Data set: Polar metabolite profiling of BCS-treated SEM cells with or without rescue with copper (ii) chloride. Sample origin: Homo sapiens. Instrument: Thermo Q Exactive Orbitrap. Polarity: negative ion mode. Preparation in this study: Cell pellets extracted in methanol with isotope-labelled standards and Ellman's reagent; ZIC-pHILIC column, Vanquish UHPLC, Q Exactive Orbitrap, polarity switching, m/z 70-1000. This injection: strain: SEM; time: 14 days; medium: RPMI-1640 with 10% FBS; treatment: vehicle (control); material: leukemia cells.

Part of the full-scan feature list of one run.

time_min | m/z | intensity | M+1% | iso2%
7.19 | 146.046 | 3.2e6 | - | -
7.19 | 261.061 | 2.8e6 | - | -
7.19 | 101.024 | 2.6e6 | - | -
7.19 | 229.035 | 2.2e6 | 9 | 36
7.19 | 607.034 | 2.0e6 | 32 | 16
7.21 | 274.000 | 1.3e7 | 12 | 10
7.21 | 230.010 | 3.7e6 | 11 | 10
7.21 | 263.041 | 2.0e6 | 15 | -
7.21 | 197.046 | 1.4e7 | 11 | -
7.21 | 241.035 | 1.2e7 | 11 | 1
7.21 | 161.009 | 6.0e6 | 7 | -
7.21 | 179.035 | 4.2e6 | 11 | -
7.21 | 483.078 | 3.3e6 | 25 | 7
7.21 | 123.999 | 3.3e6 | - | -
7.21 | 151.040 | 2.2e6 | - | -
7.21 | 122.085 | 2.1e6 | - | -
7.23 | 233.030 | 2.0e6 | 8 | -
7.23 | 114.056 | 5.5e6 | - | -
7.25 | 593.960 | 3.2e6 | 25 | 19
7.31 | 335.017 | 2.6e7 | 15 | 9
7.31 | 114.056 | 7.8e6 | 6 | -
7.31 | 305.052 | 4.7e6 | 14 | -
7.33 | 289.029 | 4.5e6 | 13 | 5
7.33 | 333.019 | 9.6e6 | 15 | -
7.33 | 123.015 | 2.1e6 | - | -
7.36 | 242.028 | 2.8e6 | 13 | 5
7.41 | 218.036 | 5.1e6 | 2 | 25
7.41 | 123.015 | 2.3e6 | - | -
7.43 | 105.019 | 4.0e7 | 3 | 1
7.43 | 219.032 | 1.9e7 | 6 | -
7.43 | 167.005 | 7.3e6 | - | -
7.46 | 119.035 | 6.1e6 | 4 | -
7.46 | 233.047 | 6.1e6 | 8 | -
7.51 | 124.988 | 3.3e6 | - | -
7.53 | 127.004 | 1.7e7 | 6 | 1
7.53 | 170.994 | 1.4e7 | 7 | 1
7.53 | 94.981 | 7.1e6 | - | -
7.58 | 190.094 | 5.7e6 | - | -
7.58 | 180.067 | 3.0e6 | 10 | -
7.60 | 219.176 | 2.7e6 | 17 | -
8.02 | 273.062 | 2.5e6 | 15 | -
8.03 | 335.043 | 5.3e7 | 11 | 3
8.03 | 334.047 | 1.3e7 | - | -
8.03 | 133.014 | 5.3e6 | - | -
8.07 | 349.039 | 2.1e6 | 16 | -
8.08 | 337.059 | 4.7e7 | 12 | 3
8.08 | 336.062 | 1.2e7 | - | -
8.08 | 327.057 | 6.3e6 | 10 | -
8.08 | 328.014 | 2.1e6 | 16 | -
8.13 | 163.025 | 1.4e8 | 6 | 2
8.13 | 339.074 | 4.9e7 | 11 | 3
8.13 | 103.004 | 3.0e7 | 3 | 1
8.13 | 338.078 | 1.1e7 | - | -
8.13 | 329.073 | 7.4e6 | 12 | -
8.13 | 351.055 | 2.2e6 | 15 | -
8.15 | 165.040 | 5.7e8 | 6 | 1
8.15 | 96.970 | 9.8e6 | - | -
8.15 | 331.088 | 4.9e6 | 13 | -
8.15 | 117.019 | 2.4e6 | - | -
8.18 | 309.064 | 6.9e7 | - | -
8.18 | 147.030 | 3.1e6 | - | -
8.20 | 308.067 | 1.7e7 | - | -
8.20 | 135.030 | 5.3e8 | 0 | 1
8.20 | 136.033 | 2.4e7 | - | -
8.20 | 75.009 | 7.6e6 | - | -
8.20 | 245.043 | 5.2e6 | 8 | -
8.20 | 271.067 | 4.4e6 | 12 | -
8.20 | 165.034 | 2.9e6 | - | -
8.20 | 313.023 | 1.9e6 | 9 | -
8.23 | 310.067 | 6.7e6 | - | -
8.23 | 89.024 | 2.1e6 | - | -
8.23 | 301.078 | 1.9e6 | - | -
8.25 | 279.053 | 1.2e8 | - | -
8.25 | 281.057 | 2.5e6 | - | -
8.25 | 299.062 | 2.2e6 | - | -
8.25 | 134.989 | 2.0e6 | - | -
8.28 | 278.057 | 3.2e7 | - | -
8.28 | 96.970 | 1.2e7 | - | -
8.28 | 280.056 | 1.1e7 | - | -
8.28 | 306.052 | 8.3e6 | - | -
8.29 | 307.048 | 3.2e7 | 10 | -
8.29 | 380.986 | 2.0e6 | 16 | -
8.29 | 277.037 | 2.0e6 | 8 | -
8.30 | 197.987 | 1.8e7 | 8 | 5
8.30 | 320.998 | 1.3e7 | 7 | 9
8.32 | 239.004 | 3.3e6 | - | -
8.32 | 316.991 | 2.7e6 | 12 | -
8.32 | 133.014 | 6.1e6 | 6 | -
8.32 | 269.014 | 2.7e6 | 5 | 6
8.34 | 293.052 | 4.8e6 | 11 | -
8.34 | 279.071 | 3.3e6 | 11 | -
8.35 | 129.019 | 4.0e7 | 6 | 1
8.35 | 101.024 | 8.8e6 | 4 | -
8.35 | 98.967 | 5.2e6 | - | -
8.35 | 145.014 | 5.0e6 | - | -
8.35 | 190.036 | 4.4e6 | 12 | -
8.35 | 85.029 | 2.7e6 | - | -
8.37 | 191.020 | 2.9e7 | 7 | 1
8.37 | 383.047 | 4.1e6 | 15 | 4
8.37 | 334.047 | 3.9e6 | - | -
8.37 | 87.009 | 2.8e6 | - | -
8.37 | 219.051 | 2.3e6 | - | -
8.39 | 335.043 | 1.5e7 | 11 | 3
8.39 | 365.054 | 4.9e6 | 12 | 3
8.39 | 391.033 | 2.4e6 | 12 | -
8.39 | 355.052 | 2.3e6 | 11 | -
8.39 | 362.041 | 1.9e6 | - | -
8.40 | 363.038 | 8.2e6 | 12 | 3
8.40 | 161.009 | 3.2e6 | 5 | 13
8.52 | 231.051 | 2.2e6 | 10 | -
8.52 | 115.004 | 2.0e6 | 5 | -
8.57 | 94.981 | 8.2e6 | - | -
8.59 | 237.062 | 2.1e6 | 14 | -
8.60 | 309.064 | 3.4e6 | - | -
8.60 | 337.059 | 2.7e6 | 11 | -
8.62 | 129.019 | 3.2e6 | - | -
8.65 | 167.044 | 5.7e6 | - | -
8.67 | 195.051 | 8.6e6 | 7 | -
8.67 | 75.009 | 7.4e6 | - | -
8.67 | 165.032 | 3.9e6 | - | -
8.72 | 373.045 | 2.7e6 | 15 | -
8.72 | 165.040 | 7.1e8 | 6 | 1
8.72 | 339.074 | 1.7e8 | 11 | 3
8.72 | 338.078 | 4.3e7 | - | -
8.72 | 331.089 | 1.1e7 | 11 | -
8.72 | 353.071 | 5.5e6 | - | -
8.72 | 130.051 | 3.6e6 | - | -
8.75 | 129.019 | 5.9e6 | - | -
8.77 | 164.983 | 2.5e6 | - | -
8.81 | 422.143 | 2.1e6 | - | -
8.84 | 168.012 | 4.1e6 | - | -
8.84 | 171.006 | 3.7e6 | 3 | -
8.86 | 318.096 | 2.5e6 | 11 | 2
8.89 | 245.030 | 2.8e6 | 10 | -
8.94 | 259.046 | 8.5e6 | 10 | 2
8.94 | 94.981 | 8.3e6 | - | -
9.02 | 124.007 | 2.3e7 | 2 | 5
9.12 | 163.025 | 8.1e6 | 5 | 18
9.14 | 127.051 | 2.6e6 | 6 | -
9.17 | 145.062 | 3.6e7 | 5 | 1
9.22 | 323.062 | 5.1e6 | 13 | 3
9.24 | 662.104 | 2.6e6 | 27 | -
9.27 | 75.009 | 6.6e6 | - | -
9.32 | 131.046 | 8.6e6 | 4 | -
9.39 | 161.046 | 2.5e6 | 6 | -
9.44 | 188.057 | 2.6e6 | 8 | -
9.52 | 182.010 | 4.6e6 | 9 | -
9.52 | 229.977 | 3.8e6 | 8 | 5
9.56 | 315.081 | 5.0e6 | 13 | 2
9.59 | 146.046 | 2.2e8 | 6 | 1
9.59 | 128.035 | 2.8e7 | 6 | 1
9.59 | 152.060 | 4.8e6 | - | -
9.59 | 331.072 | 3.4e6 | - | -
9.59 | 102.056 | 3.1e6 | - | -
9.61 | 214.049 | 4.8e6 | 5 | -
9.66 | 160.025 | 3.2e6 | - | -
9.66 | 247.046 | 2.1e6 | 11 | 3
9.71 | 96.970 | 9.8e6 | - | -
9.74 | 182.059 | 1.2e7 | 6 | -
9.74 | 244.059 | 8.5e6 | 7 | -
9.76 | 174.041 | 2.2e7 | 7 | 1
9.81 | 132.030 | 4.8e6 | 4 | -
9.81 | 137.041 | 3.1e6 | - | -
9.89 | 277.943 | 5.3e6 | - | -
9.94 | 75.009 | 7.7e6 | 3 | -
9.96 | 503.054 | 6.1e7 | 21 | 9
9.96 | 153.997 | 3.3e7 | 7 | 4
9.96 | 304.061 | 2.7e7 | 10 | 5
9.96 | 197.987 | 1.6e7 | 8 | 5
9.96 | 506.058 | 6.9e6 | 18 | 9
9.96 | 111.009 | 3.2e6 | - | -
9.96 | 307.065 | 2.8e6 | 8 | 5
9.98 | 171.006 | 8.8e6 | 3 | -
10.01 | 87.009 | 8.5e6 | - | -
10.08 | 191.020 | 4.6e7 | 7 | 1
10.08 | 75.009 | 6.4e6 | - | -
10.11 | 111.009 | 4.6e6 | - | -
10.13 | 401.058 | 1.1e7 | 15 | -
10.13 | 419.068 | 7.6e6 | 15 | -
10.13 | 209.030 | 1.6e7 | 7 | 2
10.13 | 87.009 | 1.1e7 | 3 | -
10.13 | 85.029 | 2.4e6 | - | -
10.16 | 147.030 | 4.6e7 | 6 | 1
10.16 | 129.019 | 3.0e7 | - | -
10.16 | 383.047 | 6.7e6 | - | -
10.16 | 99.009 | 2.6e6 | 4 | -
10.18 | 409.044 | 1.7e7 | 14 | 4
10.18 | 427.054 | 1.4e7 | - | -
10.18 | 391.033 | 6.0e6 | 16 | 3
10.18 | 408.047 | 4.0e6 | - | -
10.18 | 117.019 | 3.6e6 | 5 | -
10.18 | 426.057 | 3.3e6 | - | -
10.20 | 426.022 | 3.7e6 | 12 | -
10.25 | 606.075 | 1.1e7 | 20 | 5
10.28 | 94.981 | 9.2e6 | - | -
10.38 | 245.971 | 1.9e7 | 7 | 5
10.40 | 145.014 | 8.3e6 | 6 | 1
10.43 | 101.024 | 2.9e6 | 4 | -
10.61 | 103.004 | 2.0e6 | - | -
10.68 | 365.054 | 2.7e6 | 12 | 2
10.68 | 179.056 | 2.7e7 | 7 | 1
10.68 | 105.019 | 1.0e7 | 3 | -
10.68 | 134.018 | 2.2e6 | - | -
10.71 | 321.064 | 2.0e6 | 12 | -
10.73 | 319.012 | 2.1e6 | 11 | -
10.73 | 163.025 | 3.6e6 | 6 | -
10.76 | 133.014 | 6.9e7 | - | -
10.76 | 115.004 | 4.9e6 | 5 | -
10.93 | 229.035 | 2.7e6 | 10 | -
10.93 | 247.046 | 3.5e6 | 8 | 2
10.99 | 393.012 | 2.5e6 | - | -
11.04 | 75.009 | 6.0e6 | - | -
11.06 | 135.030 | 8.6e7 | 5 | 1
11.06 | 423.023 | 4.9e7 | 14 | 4
11.06 | 207.015 | 2.2e7 | 7 | 2
11.06 | 422.027 | 1.2e7 | - | -
11.06 | 261.949 | 3.0e6 | - | -
11.14 | 565.049 | 6.7e6 | 18 | 5
11.14 | 91.022 | 2.0e6 | - | -
11.16 | 505.988 | 2.0e7 | 12 | 4
11.16 | 263.475 | 4.4e6 | 22 | -
11.18 | 527.958 | 6.8e6 | 25 | 15
11.18 | 426.022 | 1.9e6 | 12 | -
11.51 | 118.999 | 1.3e7 | 3 | 1
11.51 | 149.009 | 6.2e6 | 5 | 1
11.54 | 245.030 | 4.6e6 | 10 | 2
11.61 | 94.981 | 6.9e6 | - | -
11.84 | 88.988 | 6.0e7 | 2 | 1
11.84 | 220.940 | 6.7e6 | 4 | 3
11.84 | 298.917 | 3.4e6 | - | -
11.87 | 94.981 | 6.2e6 | - | -
11.87 | 210.972 | 5.7e6 | 2 | -
11.92 | 88.988 | 5.8e7 | - | -
11.92 | 288.950 | 6.8e6 | - | -
12.07 | 94.981 | 6.2e6 | - | -
12.10 | 96.960 | 2.6e6 | - | -
12.15 | 94.981 | 6.5e6 | - | -
12.17 | 482.961 | 5.6e6 | 10 | 4
12.20 | 191.020 | 3.5e7 | 7 | 1
12.22 | 111.009 | 2.1e6 | 6 | -
12.32 | 75.009 | 4.8e6 | - | -
12.45 | 152.989 | 2.1e6 | - | -
12.48 | 197.987 | 2.1e8 | 7 | 5
12.48 | 153.997 | 4.4e7 | 7 | 4
12.48 | 123.999 | 6.2e6 | 7 | 6
12.50 | 94.981 | 6.4e6 | - | -
12.53 | 75.009 | 4.4e6 | - | -
12.93 | 94.981 | 6.4e6 | - | -
12.95 | 252.981 | 3.1e6 | 11 | 5
13.11 | 75.009 | 3.8e6 | - | -
13.32 | 94.981 | 6.3e6 | - | -
13.72 | 172.958 | 2.3e6 | - | -
13.92 | 320.063 | 2.3e7 | 12 | 2
13.93 | 302.052 | 1.1e7 | 13 | 2
13.93 | 75.009 | 3.7e6 | - | -
13.93 | 240.051 | 2.0e6 | 10 | 2
13.93 | 342.045 | 1.9e6 | 11 | 3
14.23 | 75.009 | 3.3e6 | - | -
14.43 | 94.981 | 6.2e6 | - | -
14.43 | 194.906 | 3.0e6 | - | -
14.51 | 173.105 | 4.6e6 | 6 | -
14.56 | 183.113 | 2.2e6 | - | -
14.76 | 75.009 | 3.0e6 | - | -
14.89 | 94.981 | 5.9e6 | - | -
15.22 | 172.958 | 2.9e6 | - | -
15.30 | 172.958 | 3.0e6 | - | -
15.50 | 410.960 | 4.3e6 | 15 | 8
15.98 | 94.981 | 5.9e6 | - | -
16.19 | 94.981 | 5.8e6 | - | -
16.57 | 94.981 | 5.6e6 | - | -
16.65 | 94.981 | 5.7e6 | - | -
16.70 | 75.009 | 2.2e6 | - | -
17.03 | 94.981 | 5.8e6 | - | -
17.31 | 94.981 | 5.9e6 | - | -
17.49 | 94.981 | 5.5e6 | - | -
18.24 | 75.009 | 2.1e6 | - | -
18.31 | 94.981 | 5.7e6 | - | -
18.48 | 188.939 | 3.9e7 | - | -
18.48 | 122.967 | 3.5e7 | - | -
18.48 | 206.950 | 2.0e7 | - | -
18.48 | 144.975 | 3.1e6 | - | -
18.51 | 140.978 | 2.0e7 | - | -
18.51 | 685.779 | 3.9e6 | - | -
18.51 | 579.812 | 2.5e6 | - | -
18.51 | 453.850 | 2.3e6 | 9 | -
18.51 | 348.388 | 2.1e6 | - | -
18.51 | 368.384 | 1.9e6 | 61 | -
18.53 | 347.886 | 2.4e7 | - | -
18.53 | 665.781 | 4.1e6 | - | -
18.53 | 228.932 | 1.2e8 | 2 | -
18.53 | 400.868 | 7.5e7 | 5 | -
18.53 | 334.896 | 7.2e7 | 4 | 2
18.53 | 440.861 | 3.1e7 | 5 | 3
18.53 | 268.924 | 2.9e7 | 2 | 2
18.53 | 367.882 | 2.1e7 | 6 | -
18.53 | 506.832 | 1.8e7 | 6 | -
18.53 | 312.914 | 1.7e7 | 4 | -
18.53 | 612.800 | 1.6e7 | 10 | 3
18.53 | 824.729 | 1.1e7 | 10 | 5
18.53 | 166.957 | 1.0e7 | - | -
18.53 | 718.764 | 7.1e6 | 10 | -
18.53 | 930.694 | 5.9e6 | 14 | 5
18.53 | 96.988 | 3.4e6 | - | -
18.53 | 202.953 | 3.3e6 | - | -
18.53 | 738.760 | 3.2e6 | 12 | -
18.53 | 771.748 | 2.8e6 | - | -
18.53 | 314.900 | 2.7e6 | - | -
18.53 | 791.744 | 2.5e6 | 14 | -
18.53 | 401.370 | 2.2e6 | - | -
18.53 | 246.942 | 2.1e6 | - | -
18.55 | 294.904 | 5.4e7 | 4 | 2
18.55 | 652.791 | 2.0e6 | 14 | 35
18.56 | 162.960 | 1.2e8 | 1 | 1
18.56 | 100.985 | 2.0e7 | - | -
18.56 | 184.968 | 1.5e7 | - | -
18.56 | 546.824 | 9.9e6 | 8 | 4
18.56 | 559.816 | 4.4e6 | - | -
18.56 | 144.975 | 3.6e6 | - | -
18.56 | 272.922 | 3.0e6 | - | -
18.56 | 204.971 | 2.7e6 | - | -
18.58 | 632.795 | 4.2e6 | - | -
18.58 | 270.942 | 2.3e6 | - | -
18.65 | 166.957 | 9.6e6 | 3 | -
18.73 | 94.980 | 5.6e6 | - | -
18.82 | 94.981 | 6.3e6 | - | -
18.97 | 244.906 | 2.4e6 | 3 | 7
19.00 | 204.913 | 3.5e6 | 3 | 7
19.05 | 138.942 | 1.9e6 | - | -
19.10 | 220.887 | 4.5e6 | 3 | 15
19.15 | 72.970 | 3.1e6 | - | -
19.23 | 160.949 | 4.7e6 | 2 | 2
19.23 | 95.986 | 2.0e6 | - | -
19.25 | 116.959 | 1.3e7 | 1 | 8
19.25 | 236.861 | 7.5e6 | - | -
19.25 | 198.905 | 2.0e6 | - | -
19.25 | 292.828 | 1.9e6 | - | -
19.92 | 94.981 | 4.7e6 | - | -
